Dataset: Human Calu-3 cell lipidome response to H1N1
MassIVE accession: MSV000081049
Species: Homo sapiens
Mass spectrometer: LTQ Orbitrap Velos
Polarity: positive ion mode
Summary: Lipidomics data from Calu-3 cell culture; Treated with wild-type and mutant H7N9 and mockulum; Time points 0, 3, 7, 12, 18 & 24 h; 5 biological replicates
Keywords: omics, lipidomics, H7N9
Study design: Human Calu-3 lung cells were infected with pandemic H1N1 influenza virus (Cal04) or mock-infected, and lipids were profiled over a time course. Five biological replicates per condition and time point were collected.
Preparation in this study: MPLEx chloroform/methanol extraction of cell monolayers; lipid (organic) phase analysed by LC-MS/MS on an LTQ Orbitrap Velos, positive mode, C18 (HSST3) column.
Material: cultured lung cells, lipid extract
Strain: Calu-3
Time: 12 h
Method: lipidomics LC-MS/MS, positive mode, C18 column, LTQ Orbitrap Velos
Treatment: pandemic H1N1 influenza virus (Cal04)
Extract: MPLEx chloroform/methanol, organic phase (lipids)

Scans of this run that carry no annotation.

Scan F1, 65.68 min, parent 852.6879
184.080	386
689.707	42
711.749	451
729.728	70
793.656	261
809.632	999

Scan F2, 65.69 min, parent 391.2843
161.204	59
218.151	58
251.316	173
285.258	82
294.247	999
332.387	72
345.176	79
346.333	70
348.045	47
373.314	121

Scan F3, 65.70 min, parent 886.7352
184.007	999
475.227	102
575.895	101
603.637	244
630.668	97
703.729	97
746.003	242
747.160	108
826.588	160
827.495	171
828.851	149
843.766	313
845.020	134
851.018	108
852.825	123
868.804	571
869.734	198
878.134	161

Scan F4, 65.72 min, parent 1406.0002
528.692	118
805.521	180
876.047	312
901.711	385
1013.358	175
1036.508	147
1134.232	260
1198.618	180
1205.749	241
1278.252	417
1303.315	134
1342.335	202
1345.326	285
1379.330	233
1381.157	170
1383.086	249
1387.389	214
1406.000	999

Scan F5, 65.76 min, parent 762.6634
184.070	999
352.319	116
506.471	111
520.426	151
524.564	155
525.431	125
552.495	146
585.322	198
593.854	108
617.732	253
625.163	133
639.576	550
642.765	213
665.616	105
701.545	142
720.271	122
730.351	104
744.786	278

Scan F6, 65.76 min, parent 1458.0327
577.534	359
578.817	644
604.971	313
606.613	391
745.589	249
811.783	295
853.568	706
854.755	700
855.467	269
875.243	374
878.102	473
1144.138	274
1206.221	258
1270.137	300
1364.007	269
1400.383	287
1423.521	411
1439.495	999

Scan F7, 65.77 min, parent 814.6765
184.092	361
265.123	71
303.055	99
330.398	79
475.368	142
533.139	148
558.730	134
560.360	82
574.459	292
645.728	112
673.736	98
691.708	150
716.624	585
728.619	241
756.769	125
778.599	295
796.873	999
797.700	532

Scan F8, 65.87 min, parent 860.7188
184.023	730
256.831	999
458.289	515
546.614	273
577.714	587
581.033	688
584.625	857
603.520	420
636.548	728
705.277	345
721.921	357
736.739	339
817.709	334
836.884	313
844.661	541
851.386	699
854.216	472
856.232	290

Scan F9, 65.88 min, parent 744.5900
184.002	999
504.458	45
603.566	263
725.654	46
726.747	79

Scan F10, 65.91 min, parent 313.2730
109.115	278
111.135	139
123.159	94
125.080	134
137.119	119
151.193	76
221.237	194
239.280	999
257.238	802
258.085	45
295.363	56

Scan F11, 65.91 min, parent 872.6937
184.020	999
185.084	332
186.068	123
496.356	57
510.432	81
566.645	58
572.619	61
589.629	101
593.328	83
599.629	58
616.646	95
687.943	216
813.586	247
814.807	121
829.692	87
836.891	82
854.424	181
855.089	63

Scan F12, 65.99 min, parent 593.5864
113.099	146
127.130	124
141.089	315
155.161	323
169.131	326
183.199	220
197.118	369
211.233	234
225.146	437
239.236	317
281.296	999
295.230	105
297.280	358
309.290	496
319.353	360
337.247	983
353.334	337
575.554	112

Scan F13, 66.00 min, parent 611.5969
221.165	104
267.158	134
268.055	314
311.770	99
313.389	141
327.264	282
355.130	999
356.176	252
375.033	147
453.129	136
554.793	315
593.358	825
594.369	241

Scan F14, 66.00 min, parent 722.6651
95.086	56
125.000	51
184.073	999
185.077	231
186.077	113
339.289	136
423.384	84

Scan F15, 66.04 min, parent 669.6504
283.320	81
311.198	99
312.328	192
313.276	40
402.220	40
472.173	44
609.458	154
611.497	81
612.388	42
633.663	60
651.668	999
652.714	81
655.568	62

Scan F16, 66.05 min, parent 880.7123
184.032	999
185.097	48
697.579	46
739.714	195
820.783	46
821.738	133
862.632	99
863.646	64

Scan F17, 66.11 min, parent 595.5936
141.034	166
141.972	58
155.141	150
170.116	91
183.088	81
211.216	80
225.274	145
239.215	119
258.257	152
263.269	66
281.253	324
282.298	108
297.299	151
319.245	49
338.369	216
400.950	83
577.543	62
595.602	999

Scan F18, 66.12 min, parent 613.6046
327.348	78
345.375	73
355.185	88
356.096	304
357.184	360
358.072	286
372.059	71
392.452	79
526.068	71
531.660	146
553.488	78
555.643	86
557.216	82
571.514	154
585.517	88
595.518	999
596.587	282
605.064	71

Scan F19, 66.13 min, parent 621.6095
155.181	113
281.293	192
282.245	357
283.263	150
310.342	140
345.409	182
347.366	308
356.857	158
363.372	396
364.363	999
365.414	872
373.392	126
374.371	171
392.478	363
509.305	118
565.409	155
603.688	431
604.523	354

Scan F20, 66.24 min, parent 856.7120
184.058	999
185.184	112
281.182	278
503.109	67
569.554	95
574.667	108
575.557	308
591.274	126
599.541	198
601.357	246
715.708	262
754.828	107
769.197	125
828.803	111
835.769	139
838.068	186
838.828	569
840.021	95

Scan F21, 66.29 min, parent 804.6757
184.033	999
184.999	256
186.062	135

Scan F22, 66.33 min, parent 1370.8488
325.206	412
533.495	454
820.955	521
823.602	999
826.472	738
1115.907	710
1126.884	401
1141.091	752
1210.887	474
1217.962	566
1277.026	615
1309.169	529
1310.395	467
1311.599	648
1312.319	422
1327.814	677
1342.292	917
1353.325	477

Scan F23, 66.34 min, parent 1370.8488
575.437	487
637.334	608
825.481	999
873.683	560
931.251	914
958.223	790
968.943	953
1002.014	487
1023.888	446
1070.819	366
1117.768	558
1180.285	447
1240.004	525
1272.724	553
1275.880	539
1283.918	910
1290.227	423
1353.083	979

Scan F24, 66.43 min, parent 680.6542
311.385	59
429.444	84
539.475	41
620.554	100
622.770	48
624.411	217
625.401	45
636.724	59
644.572	71
645.688	405
650.924	44
662.680	999
663.581	912
664.571	60
672.585	45
680.664	580

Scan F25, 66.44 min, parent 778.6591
183.964	999
184.951	285
186.009	108
387.321	63
390.280	72
392.303	180
477.409	44
479.367	55
480.577	68
481.383	58
492.544	48
603.581	71
637.669	99
654.667	440
735.603	74
743.693	100
760.768	250
761.792	159

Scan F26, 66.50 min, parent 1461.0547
841.417	508
854.464	277
857.015	295
866.254	246
867.633	253
871.778	374
880.456	374
882.619	295
1122.702	441
1244.277	309
1357.597	333
1372.892	409
1376.099	536
1396.036	312
1401.006	285
1429.496	459
1440.941	260
1442.464	999

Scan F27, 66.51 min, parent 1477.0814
599.555	46
601.593	342
602.669	345
603.644	119
855.511	72
856.578	61
857.621	57
873.496	275
874.506	327
875.549	999
876.503	935
877.499	266
878.548	82
881.510	140
882.498	61
899.460	109
900.423	118
901.541	40

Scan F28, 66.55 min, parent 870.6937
183.985	999
811.612	48

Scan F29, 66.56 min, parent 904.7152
184.086	999
252.161	101
524.450	110
590.808	113
596.324	140
619.550	115
621.580	118
648.600	168
721.675	220
781.740	231
844.607	468
845.740	908
846.622	353
861.801	112
874.172	115
885.904	386
886.923	309
896.153	148

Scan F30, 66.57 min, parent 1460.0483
579.595	284
603.708	999
729.681	324
802.713	341
833.355	309
869.695	333
882.686	526
885.628	872
892.787	355
898.711	396
1280.903	348
1327.991	354
1396.844	529
1400.440	444
1405.105	307
1418.237	496
1429.779	371
1441.230	546

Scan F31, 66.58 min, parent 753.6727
361.262	211
362.203	254
364.237	260
365.292	218
389.335	109
390.359	181
392.232	977
393.265	999
612.625	171
655.511	779
656.533	76
695.569	301
709.597	142
710.474	136
735.009	219
735.690	621
736.647	269
737.464	73

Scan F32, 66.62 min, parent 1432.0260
576.465	298
577.605	589
578.912	234
579.593	328
603.734	218
683.349	227
851.168	232
852.719	681
853.557	999
854.696	627
855.813	316
1062.707	234
1114.292	307
1224.850	270
1272.711	368
1399.669	380
1413.282	349
1414.254	491

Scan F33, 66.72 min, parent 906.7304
183.976	588
559.379	584
568.788	389
622.376	620
632.755	789
671.828	595
725.588	381
738.906	418
782.528	512
783.714	798
846.947	730
847.750	857
849.719	424
866.296	420
875.726	999
889.029	983
889.968	541
893.301	512

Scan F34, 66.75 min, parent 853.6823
184.057	999
185.060	61
502.386	43
521.857	74
524.633	63
589.561	82
664.928	41
707.979	99
712.758	58
730.608	107
771.637	65
793.708	139
794.595	659
810.729	380
836.998	52

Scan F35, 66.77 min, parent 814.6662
184.119	999
287.235	125
364.406	150
390.459	103
392.333	776
423.408	272
467.512	101
476.412	615
493.411	246
502.924	136
535.611	65
558.723	60
597.601	101
625.606	71
755.718	121
771.801	66
796.828	674
797.768	427

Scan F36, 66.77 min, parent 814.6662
184.045	999
184.962	82
675.801	67
798.728	135
799.852	75

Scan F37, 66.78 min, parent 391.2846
113.079	190
149.079	201
177.088	84
205.227	154
220.143	85
243.188	295
247.265	85
279.257	417
293.360	999
346.293	168
350.038	90
359.385	206
373.232	769
375.005	167

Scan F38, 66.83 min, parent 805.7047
183.965	615
185.006	218
186.096	203
420.316	151
446.196	260
550.473	336
579.545	177
623.725	140
634.636	683
665.627	199
682.690	181
683.575	149
708.552	223
747.514	999
763.706	147
771.763	172
788.770	720
789.719	205

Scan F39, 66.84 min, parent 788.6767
184.072	688
269.201	59
367.156	64
392.335	122
394.111	59
467.449	999
476.417	230
487.460	192
518.650	119
548.678	65
565.488	100
627.589	148
643.506	54
647.699	59
733.578	73
753.062	105
770.800	150
771.690	387

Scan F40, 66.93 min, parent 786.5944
184.045	999
322.379	48
395.459	92
448.487	80
464.311	62
504.673	129
517.781	82
534.185	53
549.420	97
617.702	41
641.609	45
663.531	80
672.778	48
685.222	40
688.619	62
727.565	109
768.608	237
769.684	142

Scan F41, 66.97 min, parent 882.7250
184.076	636
184.974	456
599.570	140
601.492	226
608.393	209
625.681	152
741.885	107
749.154	124
759.846	121
795.097	195
822.557	574
823.814	999
824.754	156
837.172	227
839.783	106
853.406	393
864.939	779
865.914	202

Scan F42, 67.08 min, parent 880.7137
184.011	999
739.777	79
821.753	102
837.728	99

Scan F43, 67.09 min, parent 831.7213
184.029	268
576.541	45
647.640	71
689.631	65
690.616	80
691.672	999
814.604	81
815.614	45

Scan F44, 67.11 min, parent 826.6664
184.092	190
305.228	46
616.688	51
628.845	54
653.920	42
656.684	44
766.598	154
767.591	999
768.549	74
783.493	97
808.762	404
809.821	61

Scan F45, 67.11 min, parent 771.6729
303.250	22
466.759	34
468.915	29
488.500	40
489.352	23
514.545	57
515.539	27
529.610	24
597.509	23
598.554	22
601.683	41
627.743	55
643.608	42
668.031	29
669.537	29
712.771	130
765.132	44
771.683	999

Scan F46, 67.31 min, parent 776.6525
184.100	999
267.028	93
327.112	68
331.214	193
474.502	129
495.204	125
520.535	83
570.316	67
650.271	70
652.897	113
676.542	236
718.641	109
744.731	410
758.734	53
769.321	135
773.397	117

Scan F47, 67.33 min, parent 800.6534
184.025	347
257.101	87
497.580	114
536.667	94
547.462	237
548.497	321
574.447	97
600.457	720
601.878	133
627.728	261
628.668	276
676.480	117
701.687	120
702.719	144
716.842	228
741.501	319
765.908	166
782.675	999

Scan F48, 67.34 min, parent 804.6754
183.999	999
185.007	226
186.035	153
523.004	52
775.482	42
786.722	73
787.644	41

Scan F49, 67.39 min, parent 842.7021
184.032	999
274.324	84
463.854	112
472.509	98
483.669	94
578.549	92
586.597	107
602.722	106
655.769	107
687.772	123
719.735	150
782.513	82
783.610	180
797.057	150
806.984	116
823.734	87
824.932	161
825.733	168

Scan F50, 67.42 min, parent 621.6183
141.133	231
155.156	535
169.133	508
183.167	524
197.163	136
211.200	536
225.254	493
239.165	406
253.320	212
263.260	142
281.275	517
295.316	133
297.361	480
309.255	999
347.414	665
353.313	113
365.385	968
381.432	417

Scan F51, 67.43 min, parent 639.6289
148.173	84
241.071	189
283.355	174
327.236	198
384.324	283
421.359	80
571.697	153
578.288	187
580.932	769
582.811	217
587.533	498
595.415	176
597.351	358
611.696	106
621.549	376
622.495	999
624.321	85

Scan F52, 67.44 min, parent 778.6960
208.177	208
228.226	53
368.189	79
471.337	79
522.621	136
580.845	90
599.559	77
603.565	157
624.641	266
654.773	999

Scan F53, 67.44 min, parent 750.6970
184.073	999
185.077	256
186.077	112
387.290	46

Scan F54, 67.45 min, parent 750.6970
184.073	320
185.047	154
186.032	51
339.337	614
364.335	107
387.274	110
388.336	48
390.361	177
451.438	639
627.552	78
653.536	369
693.142	63
707.584	59
708.607	71
715.755	999
716.466	69
732.585	153
733.648	624

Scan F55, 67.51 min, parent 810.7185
135.081	45
146.982	241
184.073	999
207.999	119
264.268	81
605.538	58
627.523	96
751.563	61

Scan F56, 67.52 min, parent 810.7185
264.292	184
373.365	68
488.229	109
530.691	104
556.576	66
563.855	67
618.637	189
627.648	102
630.750	853
647.830	117
648.870	245
687.600	114
751.661	999
767.731	126
790.298	64
791.367	63
792.860	572
793.651	127

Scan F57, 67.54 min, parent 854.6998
184.008	999
185.023	159

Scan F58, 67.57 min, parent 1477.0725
601.423	439
602.601	131
604.607	73
850.679	60
858.717	49
873.646	190
874.663	116
875.525	999
876.601	751
877.649	192
878.689	95
881.531	48
899.681	78
902.541	112
1416.621	48
1441.137	47
1458.473	82
1459.696	100

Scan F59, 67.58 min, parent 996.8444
220.971	453
281.077	235
295.042	791
296.096	244
297.265	176
313.334	189
369.230	468
370.188	258
371.157	269
535.554	153
537.575	735
555.576	337
563.593	180
907.957	177
936.812	149
961.542	162
978.109	487
979.073	999

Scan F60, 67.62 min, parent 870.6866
184.044	152
308.021	85
488.287	206
489.293	86
502.968	105
520.232	96
521.848	98
543.538	281
545.360	77
580.535	104
589.411	275
617.588	154
724.902	227
746.791	999
751.918	85
811.861	141
853.114	341
853.965	113

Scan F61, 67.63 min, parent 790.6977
184.043	604
253.090	441
254.036	266
338.326	298
396.450	356
505.585	193
514.480	178
539.621	308
555.291	364
595.318	479
607.646	466
645.831	631
667.553	400
731.540	217
754.630	319
770.264	167
772.256	470
773.374	999

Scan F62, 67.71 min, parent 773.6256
184.044	206
281.329	27
467.508	30
475.351	25
502.474	31
517.711	75
518.583	26
521.413	30
545.570	32
549.382	24
601.628	36
613.668	27
713.902	35
714.658	25
737.839	76
755.777	259
757.974	45
773.620	999

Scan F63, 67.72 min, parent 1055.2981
283.228	196
355.086	345
390.182	391
424.055	295
504.815	321
574.430	250
602.328	169
607.688	405
769.945	196
787.903	167
866.704	222
872.818	207
984.901	230
996.688	333
1010.351	180
1027.735	288
1038.113	999
1039.032	955

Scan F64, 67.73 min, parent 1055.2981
250.947	155
332.091	158
333.862	171
377.359	274
388.986	160
390.132	190
521.370	261
581.323	163
607.580	305
608.952	191
773.637	230
855.074	294
856.842	204
970.738	163
980.121	457
1009.177	205
1025.696	162
1037.021	999

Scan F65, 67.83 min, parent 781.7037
237.205	233
329.258	331
431.398	408
451.387	327
485.159	248
497.591	440
499.339	418
573.549	315
598.540	328
599.514	274
619.688	263
655.901	327
657.661	650
699.506	246
721.602	341
722.611	625
723.449	720
764.032	999

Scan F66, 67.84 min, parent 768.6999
467.481	424
468.486	999
469.463	949
494.490	511
495.494	650
496.504	354
497.492	406
521.536	181
522.553	611
523.528	638
549.515	152
550.556	494
551.573	759
578.597	497
579.597	895
627.582	166
709.562	696
751.738	540

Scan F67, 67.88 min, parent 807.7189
268.180	63
500.547	62
518.263	55
521.565	56
527.179	57
617.375	99
620.235	52
623.836	58
624.740	94
650.013	80
699.309	53
709.731	55
748.535	999
763.659	202
764.787	76
771.716	76
780.930	54
789.605	111

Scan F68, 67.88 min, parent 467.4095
109.130	217
111.135	53
123.141	145
137.146	141
139.136	51
151.142	68
155.064	872
165.141	81
183.141	233
211.131	205
221.110	179
239.167	999
407.373	41
450.385	42

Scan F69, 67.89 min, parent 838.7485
101.107	52
124.999	54
146.982	762
155.950	43
184.073	974
207.997	112
521.268	59
523.974	47
633.622	253
654.617	125
655.619	999
735.380	41
761.510	66
773.542	292
779.601	700

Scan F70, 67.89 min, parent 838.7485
778.596	46
779.672	999
780.681	44

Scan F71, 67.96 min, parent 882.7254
184.037	999
478.523	84
577.113	75
594.533	73
600.068	189
627.706	92
656.604	93
689.546	72
796.335	70
822.575	292
823.639	291
824.616	101
843.521	115
855.602	139
863.728	237
864.890	318
865.866	174
874.377	77

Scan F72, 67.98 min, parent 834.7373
184.073	999
185.077	240
186.077	229
187.081	43
747.487	56

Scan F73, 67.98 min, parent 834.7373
184.112	559
185.111	287
474.493	553
577.704	362
581.557	412
607.580	415
651.470	317
662.544	597
663.805	339
693.816	317
708.501	282
747.595	808
774.973	277
775.618	983
776.747	434
791.610	381
816.839	735
817.745	999

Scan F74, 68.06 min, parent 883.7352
184.066	586
437.305	172
439.506	182
453.334	233
469.409	147
537.592	732
551.510	260
565.668	352
601.976	174
603.711	173
605.822	134
629.690	381
631.697	168
683.865	149
743.849	999
850.777	144
866.905	587
867.890	165
